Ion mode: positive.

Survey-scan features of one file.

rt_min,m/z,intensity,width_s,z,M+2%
8.14,639.492,1.3e4,15,1,10
8.14,339.182,1.3e4,3,1,33
8.14,834.599,1.2e4,8,-,-
8.14,494.315,1.2e4,35,1,-
8.14,876.566,9.4e3,4,1,38
8.14,741.532,7.6e3,19,1,-
8.14,666.476,7.1e3,24,1,-
8.14,378.210,6.1e3,4,-,-
8.14,327.227,5.8e3,3,-,-
8.14,550.422,5.6e3,17,-,-
8.14,349.183,4.7e3,72,-,-
8.14,400.302,4.7e3,13,-,-
8.14,723.532,2.5e4,4,1,-
8.14,782.851,2.4e4,3,1,-
8.14,265.253,2.3e4,4,-,-
8.14,798.538,1.3e4,19,-,-
8.14,301.074,1.1e4,13,1,-
8.14,651.563,1.0e4,3,1,-
8.14,199.188,9.9e3,114,-,-
8.14,824.539,8.0e3,9,-,-
8.14,816.585,7.9e3,6,1,59
8.14,848.537,7.4e3,3,1,-
8.14,740.548,7.0e3,5,-,-
8.14,836.609,6.0e3,7,1,-
8.14,830.561,5.9e3,6,1,-
8.14,790.561,5.5e3,7,-,-
8.14,792.571,5.2e3,4,-,-
8.14,793.550,5.1e3,5,-,-
8.14,725.833,4.9e3,3,-,-
8.14,283.265,4.3e3,3,-,-
8.14,599.498,4.2e3,3,1,-
8.14,828.538,3.7e3,4,-,-
8.15,835.659,9.9e3,8,-,-
8.15,626.396,7.1e3,18,-,-
8.15,414.270,5.3e3,13,-,-
8.15,599.505,4.2e3,8,1,-
8.16,357.138,9.1e3,76,1,-
8.17,512.503,4.6e3,4,1,-
8.18,701.554,9.0e3,15,1,-
8.18,217.107,8.7e3,4,-,-
8.19,788.607,1.3e4,16,-,-
8.19,670.426,3.7e3,2,-,-
8.20,194.154,2.0e4,89,-,-
8.20,399.252,4.2e3,20,-,-
8.21,494.563,1.1e4,4,-,-
8.21,494.568,1.1e4,3,-,-
8.21,359.240,8.7e3,44,-,-
8.21,136.021,7.4e3,170,-,-
8.21,220.023,5.5e3,3,-,-
8.22,421.228,3.9e3,7,-,-
8.23,451.316,2.0e4,3,1,-
8.23,807.565,4.5e3,15,-,-
8.23,421.234,4.3e3,9,-,-
8.23,496.376,3.8e3,3,-,-
8.24,383.203,1.4e4,29,-,-
8.24,354.285,8.8e3,68,-,-
8.24,220.026,5.9e3,7,-,-
8.24,560.410,5.1e3,7,-,-
8.24,709.493,5.0e3,23,-,-
8.24,443.254,4.7e3,11,-,-
8.24,548.376,4.5e3,4,1,-
8.25,640.585,4.6e3,3,1,-
8.25,400.303,4.2e3,8,-,-
8.25,568.564,4.6e3,4,1,-
8.25,384.310,4.4e3,13,-,-
8.28,610.575,6.4e3,3,1,-
8.29,319.299,5.6e3,3,1,-
8.29,399.247,3.9e3,5,-,-
8.29,217.107,1.2e4,4,-,-
8.30,560.412,4.7e3,19,-,-
8.30,516.386,6.2e3,27,-,-
8.30,568.425,3.9e3,3,1,-
8.31,460.273,3.8e3,2,-,-
8.31,236.073,6.8e3,7,-,-
8.32,139.096,3.7e3,18,-,-
8.33,190.109,4.1e3,10,-,-
8.33,218.151,3.8e3,7,-,-
8.34,445.335,5.0e3,22,-,-
8.34,217.104,1.3e4,12,-,-
8.35,149.082,6.1e3,119,-,-
8.35,626.392,3.8e3,14,-,-
8.35,460.269,3.8e3,15,-,-
8.36,362.241,4.0e3,12,-,-
8.36,341.302,4.5e3,4,-,-
8.36,218.148,3.8e3,4,-,-
8.37,450.289,9.3e3,26,1,-
8.37,312.090,6.7e3,4,1,27
8.37,399.254,4.0e3,11,-,-
8.37,766.567,3.8e3,3,-,-
8.38,633.148,1.3e4,3,1,39
8.39,355.068,4.8e3,3,1,-
8.39,371.100,4.7e3,3,1,-
8.40,248.055,5.0e3,31,-,-
8.41,522.596,1.5e4,4,1,10
8.42,685.433,2.0e4,14,1,-
8.42,299.136,6.7e3,2,-,-
8.42,820.605,4.4e3,3,1,-
8.42,710.513,4.0e3,16,-,-
8.43,261.130,1.2e4,32,-,-
8.43,220.023,6.1e3,2,-,-
8.43,607.389,4.3e3,15,1,-
8.44,709.509,1.6e4,16,-,-
8.44,669.415,5.0e3,17,-,-
8.45,229.139,1.2e4,3,-,-
8.45,776.584,7.6e3,3,1,-
8.45,406.265,7.6e3,2,-,-
8.46,732.559,1.6e4,4,1,-
8.46,737.515,6.8e3,3,1,-
8.47,567.379,1.4e4,3,1,-
8.47,177.113,4.0e3,50,-,-
8.47,638.603,4.0e3,6,1,-
8.48,688.533,2.4e4,4,1,10
8.48,164.118,4.6e3,20,-,-
8.48,693.488,1.2e4,4,1,10
8.48,593.390,5.3e3,3,1,-
8.50,644.508,2.8e4,4,1,7
8.50,649.463,2.0e4,4,1,9
8.50,248.059,4.7e3,4,-,-
8.51,284.294,2.0e4,2,1,-
8.51,312.325,1.2e4,1,-,-
8.51,241.882,1.0e4,2,-,-
8.51,316.929,8.3e3,1,-,-
8.51,359.241,9.3e3,28,-,-
8.51,406.264,7.8e3,20,-,-
8.51,230.141,5.2e3,28,-,-
8.51,582.367,4.4e3,20,1,-
8.51,756.545,4.1e3,14,1,-
8.52,600.482,2.8e4,4,1,6
8.52,556.456,2.5e4,4,1,7
8.52,584.484,1.0e4,4,1,-
8.52,427.304,7.5e3,94,-,-
8.52,628.513,5.8e3,4,1,-
8.52,613.479,5.2e3,9,-,-
8.52,471.331,4.5e3,13,-,-
8.52,473.360,1.8e4,4,1,-
8.52,194.156,1.8e4,3,-,-
8.52,540.460,1.3e4,4,1,8
8.52,512.428,8.4e3,5,1,-
8.52,788.619,4.5e3,3,-,-
8.53,271.151,4.0e3,4,-,-
8.53,236.070,7.7e3,15,-,-
8.54,217.107,1.4e4,17,-,-
8.54,220.023,6.6e3,3,-,-
8.55,158.964,4.7e3,44,-,-
8.55,162.103,5.5e3,68,-,-
8.55,190.108,4.3e3,22,-,-
8.56,405.256,2.5e4,2,-,-
8.56,229.142,1.3e4,7,-,-
8.56,538.340,5.3e3,15,-,-
8.57,261.133,1.3e4,2,-,-
8.58,218.151,3.8e3,3,-,-
8.58,371.248,3.7e3,3,-,-
8.59,149.023,2.0e4,4,-,-
8.59,261.137,1.3e4,2,-,-
8.59,429.240,1.1e4,4,1,14
8.59,220.023,7.1e3,3,-,-
8.59,413.634,6.7e3,2,-,-
8.59,121.029,5.7e3,3,-,-
8.59,167.035,5.1e3,4,-,-
8.61,247.167,7.4e3,42,-,-
8.61,230.144,4.4e3,3,-,-
8.62,165.113,5.9e3,59,-,-
8.62,551.633,3.8e3,3,-,-
8.64,550.626,9.2e3,5,-,-
8.64,401.340,7.6e3,3,1,-
8.64,261.130,1.4e4,13,-,-
8.64,236.073,7.3e3,4,-,-
8.65,425.214,1.4e4,65,-,-
8.65,780.552,5.9e3,7,-,-
8.65,234.040,2.6e4,147,-,-
8.65,639.493,5.7e3,8,1,-
8.66,220.026,7.6e3,5,1,-
8.66,459.300,1.2e4,3,1,-
8.66,481.282,6.4e3,3,1,-
8.66,248.055,5.2e3,25,-,-
8.67,504.358,8.0e3,4,-,-
8.68,230.141,4.5e3,13,-,-
8.69,427.301,4.3e3,14,-,-
8.70,577.418,4.8e3,4,-,-
8.71,217.104,1.3e4,8,-,-
8.72,164.118,5.1e3,36,-,-
8.74,321.315,2.7e4,3,1,3
8.75,338.673,1.6e4,2,-,-
8.75,303.306,5.3e3,3,-,-
8.78,229.142,1.2e4,8,-,-
8.81,190.109,3.9e3,5,-,-
8.81,220.026,7.4e3,5,-,-
8.83,313.330,4.1e3,4,-,-
8.85,280.095,3.8e3,5,-,-
8.86,441.296,1.5e4,8,1,-
8.86,217.107,1.4e4,9,-,-
8.86,520.510,4.1e3,9,-,-
8.86,405.265,1.2e4,3,-,-
8.87,419.314,5.6e3,5,-,-
8.87,520.504,3.8e3,6,-,-
8.87,139.097,3.7e3,26,-,-
8.88,229.139,9.6e3,8,-,-
8.88,162.101,5.2e3,4,-,-
8.89,189.113,5.5e3,65,-,-
8.89,429.371,4.8e3,5,-,-
8.89,190.107,4.3e3,13,-,-
8.93,261.130,1.2e4,21,1,-
8.93,162.102,4.9e3,2,-,-
8.94,217.107,1.4e4,2,-,-
8.98,220.026,6.4e3,5,-,-
8.98,444.331,5.0e3,27,-,-
9.00,209.200,2.2e4,2,-,-
9.00,141.000,9.5e3,1,-,-
9.00,312.324,9.1e3,1,1,-
9.00,316.929,8.6e3,2,-,-
9.00,310.308,7.7e3,3,-,-
9.01,236.073,4.4e3,5,-,-
9.01,248.055,4.3e3,7,-,-
9.02,149.931,2.4e4,62,-,-
9.02,194.154,1.6e4,88,-,-
9.02,229.142,8.8e3,5,-,-
9.02,199.188,5.4e3,95,-,-
9.02,782.563,4.3e3,31,-,-
9.02,217.107,1.4e4,4,-,-
9.02,220.023,6.8e3,5,-,-
9.03,147.931,2.5e4,62,-,-
9.03,406.268,3.7e3,13,-,-
9.05,455.313,5.4e3,8,1,-
9.05,189.113,5.8e3,84,-,-
9.07,188.958,4.3e3,61,-,-
9.08,190.109,4.3e3,6,-,-
9.10,248.055,4.0e3,11,-,-
9.11,488.356,6.0e3,70,-,-
9.13,220.023,5.9e3,9,-,-
9.14,236.073,3.9e3,3,-,-
9.14,165.111,5.6e3,24,-,-
9.16,236.070,4.2e3,6,-,-
9.18,190.957,4.2e3,61,1,-
9.24,620.441,3.9e3,9,-,-
9.25,102.091,4.8e3,33,-,-
9.25,217.104,1.5e4,18,-,-
9.27,102.127,4.4e3,3,-,-
9.27,338.336,4.0e3,2,-,-
9.29,338.344,4.1e3,8,-,-
9.29,190.107,4.0e3,16,-,-
9.30,220.023,5.8e3,4,1,-
9.32,229.142,9.0e3,12,-,-
9.40,217.107,1.5e4,6,-,-
9.40,220.026,5.4e3,3,-,-
9.43,229.139,8.4e3,8,-,-
9.45,429.368,7.0e3,4,1,-
9.47,217.104,1.5e4,8,-,-
9.49,229.139,9.4e3,4,-,-
9.50,209.199,2.2e4,2,-,-
9.50,338.342,1.3e4,2,1,-
9.50,140.998,1.2e4,1,-,-
9.50,310.311,1.1e4,2,-,-
9.50,280.096,1.0e4,2,-,-
9.50,167.992,9.2e3,2,-,-
9.50,132.055,4.4e3,1,-,-
9.50,318.926,4.1e3,1,-,-
9.51,124.202,8.8e3,133,-,-
9.51,760.581,5.8e3,56,-,-
9.51,357.138,4.2e3,39,-,-
9.52,229.142,1.0e4,9,-,-
9.52,220.023,6.4e3,21,-,-
9.52,359.240,6.1e3,28,-,-
9.52,162.102,5.6e3,36,-,-
9.52,349.182,4.4e3,71,1,-
9.52,625.392,3.9e3,26,-,-
9.53,236.070,5.0e3,16,-,-
9.53,782.565,4.3e3,21,1,-
9.53,406.264,3.8e3,4,-,-
9.53,620.438,4.5e3,2,-,-
9.54,139.097,3.8e3,53,-,-
9.55,220.026,6.2e3,2,-,-
9.55,620.430,4.4e3,2,1,-
9.56,217.104,1.6e4,4,-,-
9.57,248.055,4.0e3,21,-,-
9.60,444.330,4.3e3,10,-,-
9.61,247.167,3.7e3,8,1,-
9.62,123.092,1.7e4,147,-,-
9.62,137.107,5.8e3,145,-,-
9.62,620.438,4.4e3,4,-,-
9.62,217.107,1.6e4,4,-,-
9.62,190.110,4.2e3,8,-,-
9.67,444.334,3.8e3,6,-,-
9.70,230.141,3.8e3,10,-,-
9.71,220.026,6.1e3,8,-,-
9.71,406.265,3.9e3,8,1,-
9.71,248.055,3.8e3,15,-,-
9.73,429.373,5.7e3,6,1,-
9.74,236.070,5.7e3,13,-,-
9.74,236.073,5.3e3,5,-,-
9.75,220.023,5.8e3,2,-,-
9.76,229.142,9.8e3,18,-,-
9.78,217.107,1.6e4,8,-,-
9.80,359.240,6.3e3,45,-,-
9.82,217.104,1.6e4,4,-,-
9.82,406.268,3.9e3,4,-,-
9.85,444.331,3.7e3,7,1,-
9.86,229.139,9.6e3,6,-,-
9.88,220.023,5.8e3,3,-,-
9.91,245.099,4.0e3,15,-,-
9.91,406.268,3.8e3,3,-,-
9.91,220.026,5.7e3,6,-,-
9.93,406.260,3.8e3,13,-,-
9.97,220.023,6.4e3,5,-,-
9.98,217.107,1.7e4,4,-,-
10.00,209.200,2.4e4,2,-,-
10.00,338.341,1.4e4,2,-,-
10.00,332.326,1.2e4,1,-,-
10.00,393.209,9.8e3,2,-,-
10.00,310.310,9.4e3,1,-,-
10.00,140.998,9.2e3,2,-,-
10.00,403.244,6.5e3,3,-,-
10.00,316.926,6.4e3,2,-,-
10.00,453.178,4.8e3,2,-,-
10.00,270.046,3.7e3,3,-,-
10.01,405.259,1.7e4,65,-,-
10.01,581.364,7.2e3,75,-,-
10.01,641.510,5.3e3,8,1,-
10.01,450.288,4.7e3,5,1,-
10.01,152.118,3.8e3,111,-,-
10.01,494.315,4.1e3,33,-,-
10.01,245.099,3.9e3,9,-,-
10.03,162.100,5.4e3,3,-,-
10.04,229.142,1.2e4,6,-,-
10.04,444.333,4.0e3,6,-,-
10.04,247.163,4.2e3,3,-,-
10.05,247.167,4.3e3,21,-,-
10.08,217.104,1.8e4,17,-,-
10.10,576.408,7.6e3,22,-,-
10.12,230.141,3.7e3,24,-,-
10.13,558.483,4.5e3,5,1,-
10.14,247.167,4.4e3,2,-,-
10.15,162.100,4.9e3,4,-,-
10.16,532.382,7.9e3,32,1,-
10.17,229.139,1.1e4,6,-,-
10.18,220.023,6.1e3,9,-,-
10.18,581.369,6.0e3,3,-,-
10.18,357.139,3.7e3,10,-,-
10.19,445.361,4.3e3,4,1,-
10.19,445.368,4.6e3,4,1,-
10.19,406.262,4.2e3,14,-,-
10.20,217.104,1.7e4,18,-,-
10.21,248.055,3.7e3,6,-,-
10.22,220.026,6.2e3,3,1,-
10.23,444.332,4.1e3,13,-,-
10.24,164.118,4.6e3,84,-,-
10.25,261.130,1.6e4,66,-,-
10.25,229.142,1.1e4,4,-,-
10.25,620.434,5.4e3,30,1,-
10.25,247.167,5.2e3,11,-,-
10.28,245.099,4.0e3,7,-,-
10.29,220.026,5.1e3,2,-,-
10.33,236.073,6.0e3,1,-,-
10.39,488.356,4.9e3,14,1,-
10.40,576.404,6.0e3,3,-,-
10.47,220.023,6.1e3,11,-,-
10.47,236.073,6.5e3,3,-,-
10.48,220.026,5.9e3,2,-,-
10.48,879.743,4.6e3,2,-,-
10.48,810.592,4.6e3,3,-,-
10.50,338.340,2.1e4,1,1,-
10.50,393.207,9.8e3,2,-,-
10.50,167.990,6.2e3,3,-,-
10.51,111.091,2.0e4,4,1,-
10.51,150.102,8.8e3,7,-,-
10.51,190.112,3.9e3,3,-,-
10.51,109.076,8.0e3,150,-,-
10.52,97.076,1.2e4,5,-,-
10.52,406.330,5.4e3,5,-,-
10.56,185.115,1.1e4,5,-,-
10.56,234.040,8.4e3,2,1,-
10.56,488.355,6.5e3,4,1,-
10.57,444.339,4.3e3,3,-,-
10.57,361.236,2.7e4,3,1,-
10.57,229.139,1.8e4,3,-,-
10.57,441.298,7.1e3,2,-,-
10.57,337.104,5.6e3,3,-,-
10.58,106.059,2.7e4,2,-,-
10.58,359.240,2.0e4,3,1,-
10.58,229.142,1.7e4,3,-,-
10.58,149.931,1.4e4,2,-,-
10.58,121.966,1.3e4,2,-,-
10.58,447.903,1.1e4,3,-,-
10.58,301.074,1.0e4,3,1,-
10.58,326.876,9.1e3,3,-,-
10.58,254.141,6.5e3,3,-,-
10.58,243.941,6.2e3,3,-,-
10.58,316.928,4.9e3,2,-,-
10.58,62.932,4.9e3,2,-,-
10.58,444.331,4.3e3,3,-,-
10.58,669.418,2.6e4,2,1,-
10.58,217.104,2.4e4,4,-,-
10.58,166.107,2.1e4,6,-,-
10.58,138.102,1.3e4,7,-,-
10.58,713.443,1.2e4,2,1,-
10.58,189.113,1.1e4,7,-,-
10.58,905.752,1.0e4,3,-,-
10.58,162.103,7.0e3,8,-,-
10.58,204.124,6.9e3,3,-,-
10.58,853.721,6.8e3,3,-,-
10.58,191.130,6.6e3,6,-,-
